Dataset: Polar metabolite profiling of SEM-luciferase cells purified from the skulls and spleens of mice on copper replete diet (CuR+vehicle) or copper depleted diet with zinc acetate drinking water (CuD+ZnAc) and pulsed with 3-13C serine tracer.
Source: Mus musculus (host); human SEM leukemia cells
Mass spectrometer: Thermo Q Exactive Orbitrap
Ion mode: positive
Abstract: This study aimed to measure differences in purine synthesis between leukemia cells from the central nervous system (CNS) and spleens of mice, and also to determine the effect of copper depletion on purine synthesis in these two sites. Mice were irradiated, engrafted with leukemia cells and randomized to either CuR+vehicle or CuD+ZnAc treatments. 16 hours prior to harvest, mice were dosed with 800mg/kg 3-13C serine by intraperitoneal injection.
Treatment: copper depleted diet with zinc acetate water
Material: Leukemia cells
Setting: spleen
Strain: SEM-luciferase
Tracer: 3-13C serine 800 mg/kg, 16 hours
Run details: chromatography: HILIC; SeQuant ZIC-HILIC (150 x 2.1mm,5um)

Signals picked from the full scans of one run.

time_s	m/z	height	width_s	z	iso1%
323	185.091	3.5e6	5	1	9
324	124.086	2.3e6	5	-	-
327	192.050	1.4e6	22	-	-
328	102.055	1.9e7	10	-	-
331	130.086	1.4e6	20	1	7
339	233.072	1.2e6	25	-	-
346	178.122	2.3e6	53	1	13
346	222.094	2.2e6	75	-	-
347	124.100	3.1e6	25	-	-
347	72.081	2.4e6	27	-	-
347	836.886	1.9e6	35	1	35
353	241.150	1.8e6	23	1	14
356	102.127	1.2e7	14	1	6
359	158.153	6.2e6	30	1	10
367	537.971	2.5e6	14	1	23
367	145.099	1.0e6	3	-	-
368	116.070	1.1e8	23	1	0
368	122.084	1.8e7	23	-	-
368	378.120	9.6e6	14	1	16
368	139.122	7.4e6	166	-	-
368	117.073	7.0e6	18	1	8
368	70.065	2.2e6	24	-	-
368	463.063	1.4e6	16	-	-
368	275.080	1.2e6	17	-	-
368	229.150	1.0e6	21	-	-
369	120.065	1.4e7	18	1	4
369	74.096	4.4e6	84	-	-
369	384.134	1.3e6	13	-	-
371	245.060	2.9e7	18	1	11
371	264.072	1.1e7	20	1	14
371	115.039	4.5e6	18	1	6
371	322.063	1.5e6	13	1	12
371	261.053	1.0e6	23	-	-
372	88.112	3.5e6	29	-	-
372	321.115	3.0e6	18	1	12
372	308.122	2.1e6	24	-	-
372	286.052	1.6e6	20	1	15
374	263.068	9.6e7	20	-	-
374	170.092	1.6e7	16	1	8
374	197.044	1.2e6	20	1	12
374	382.115	1.1e6	22	-	-
375	182.080	3.6e7	16	1	10
375	192.108	2.3e7	16	-	-
375	285.048	1.5e7	18	-	-
375	165.054	8.5e6	10	1	9
375	136.075	8.4e6	16	1	9
375	145.099	5.2e6	15	-	-
375	174.084	4.3e6	16	-	-
375	123.044	3.3e6	16	1	7
375	444.124	2.4e6	14	-	-
375	188.101	2.1e6	16	-	-
375	119.049	2.0e6	14	1	7
375	147.043	1.8e6	14	-	-
375	191.104	1.7e6	15	-	-
375	90.091	1.7e6	17	-	-
375	227.052	1.3e6	22	1	13
375	454.151	1.2e6	16	-	-
375	130.067	1.1e6	17	-	-
375	722.477	1.0e6	97	1	30
377	73.076	1.3e6	5	-	-
377	101.071	1.1e6	5	-	-
377	112.087	1.0e6	5	-	-
380	113.107	2.6e6	107	-	-
380	721.474	1.9e6	125	-	-
380	380.129	1.4e6	14	1	18
382	189.086	1.1e6	18	-	-
383	262.084	1.5e6	18	-	-
384	124.086	5.2e6	5	-	-
384	457.278	1.4e6	118	1	23
384	98.071	1.3e6	14	-	-
384	112.086	1.2e6	5	-	-
385	160.133	1.4e6	22	-	-
389	162.112	1.1e8	21	1	8
389	307.054	1.2e6	20	1	22
390	146.117	1.7e7	21	1	8
390	112.087	2.0e6	5	-	-
390	73.076	1.5e6	6	-	-
396	73.076	2.5e6	5	-	-
396	236.010	1.4e6	51	-	-
396	101.071	1.3e6	5	-	-
396	249.102	1.1e6	21	-	-
396	112.087	1.1e6	5	-	-
397	385.110	2.0e6	17	-	-
400	175.107	1.2e6	20	-	-
403	73.076	1.7e6	5	-	-
403	112.087	1.7e6	5	-	-
403	101.071	1.1e6	5	-	-
404	88.112	1.0e7	36	1	6
404	444.354	2.6e6	85	-	-
405	166.053	2.0e6	20	1	7
409	112.087	1.1e6	7	-	-
410	810.102	1.0e6	20	1	35
411	104.070	2.9e6	21	1	5
411	319.995	1.0e6	16	1	13
412	74.096	4.8e6	74	-	-
414	247.052	1.0e7	29	1	7
415	192.050	3.9e7	27	1	6
415	318.992	8.5e6	20	-	-
415	122.081	8.1e6	20	1	5
415	322.999	6.0e6	20	1	8
415	269.032	3.2e6	28	1	6
424	73.076	1.1e6	6	-	-
427	292.000	5.6e6	35	-	-
430	333.022	1.6e6	35	-	-
433	130.159	7.2e6	55	1	10
434	73.076	1.8e6	3	-	-
434	262.121	1.7e6	13	1	12
434	112.087	1.3e6	5	-	-
440	214.030	1.7e6	10	-	-
440	252.138	1.4e6	18	-	-
440	205.066	1.2e6	10	-	-
441	232.038	3.2e6	11	1	7
441	191.102	1.2e6	20	-	-
441	209.075	1.1e6	17	-	-
441	250.086	1.0e6	44	-	-
442	291.059	1.5e6	11	-	-
447	212.093	1.8e7	26	1	8
447	338.327	8.1e6	22	1	22
447	174.039	5.6e6	22	1	7
447	219.094	1.5e6	18	-	-
447	210.059	1.3e6	19	-	-
448	160.060	2.9e6	14	1	9
448	104.106	1.7e6	6	-	-
448	189.086	1.7e6	15	-	-
448	257.068	1.0e6	15	-	-
449	235.088	2.5e8	15	1	9
449	217.079	2.4e6	18	-	-
449	236.085	1.8e6	14	-	-
449	274.084	1.0e6	14	-	-
450	257.056	9.0e6	14	1	14
450	298.077	4.0e6	13	1	21
450	316.085	1.6e6	9	-	-
450	403.061	1.3e6	9	1	31
450	296.120	1.1e6	125	-	-
451	342.028	2.6e6	23	-	-
451	124.999	2.0e6	6	-	-
451	235.098	1.3e6	14	-	-
453	711.036	1.9e7	23	-	-
453	338.036	8.4e6	24	-	-
453	446.028	5.2e6	23	-	-
453	336.039	3.9e6	23	-	-
453	412.095	3.8e6	15	1	18
453	448.025	3.0e6	21	-	-
453	707.042	2.2e6	23	-	-
453	393.031	2.1e6	23	-	-
455	709.039	9.1e6	22	1	11
455	104.106	6.4e6	7	-	-
455	340.031	6.3e6	23	-	-
455	499.027	3.9e6	21	-	-
455	179.040	2.7e6	24	-	-
455	285.037	2.7e6	23	-	-
455	177.043	2.6e6	24	-	-
455	442.102	1.9e6	24	1	21
455	442.034	1.8e6	22	-	-
455	553.024	1.2e6	13	-	-
455	395.025	1.1e6	22	-	-
455	122.096	1.1e6	39	-	-
456	713.033	2.4e7	22	1	9
456	717.027	1.0e7	22	1	7
456	444.031	4.8e6	22	-	-
456	497.030	3.2e6	19	-	-
456	391.034	2.1e6	23	-	-
456	503.021	1.7e6	18	-	-
456	158.153	1.6e6	34	-	-
456	552.025	1.4e6	19	-	-
456	411.098	1.1e6	15	-	-
456	203.065	1.0e6	13	-	-
457	362.067	4.9e6	24	1	15
457	501.024	2.8e6	21	-	-
457	712.034	2.2e6	17	-	-
457	283.040	1.8e6	22	-	-
457	287.034	1.8e6	23	-	-
457	450.022	1.6e6	19	-	-
457	130.049	1.5e6	26	-	-
457	361.070	1.4e6	15	-	-
457	495.033	1.4e6	17	-	-
457	554.023	1.2e6	14	1	58
458	132.065	1.6e7	16	1	8
458	90.055	1.0e7	6	-	-
458	102.054	6.5e6	23	-	-
458	74.060	3.8e6	15	-	-
458	110.071	3.3e6	11	1	14
458	258.080	1.6e6	18	-	-
458	721.021	1.5e6	22	-	-
458	258.133	1.0e6	16	-	-
459	165.087	1.6e7	14	-	-
459	125.075	3.3e6	15	-	-
459	118.079	2.8e6	16	-	-
459	246.085	2.0e6	30	-	-
459	114.066	1.4e6	21	-	-
460	258.102	1.9e9	16	1	10
460	132.076	2.1e8	17	1	0
460	120.065	3.8e7	14	1	5
460	156.076	3.3e7	14	1	6
460	441.137	1.3e7	14	1	22
460	104.106	1.3e7	6	1	8
460	133.080	9.7e6	15	1	12
460	336.075	7.5e6	60	1	13
460	124.999	6.0e6	10	-	-
460	262.095	2.7e6	15	2	26
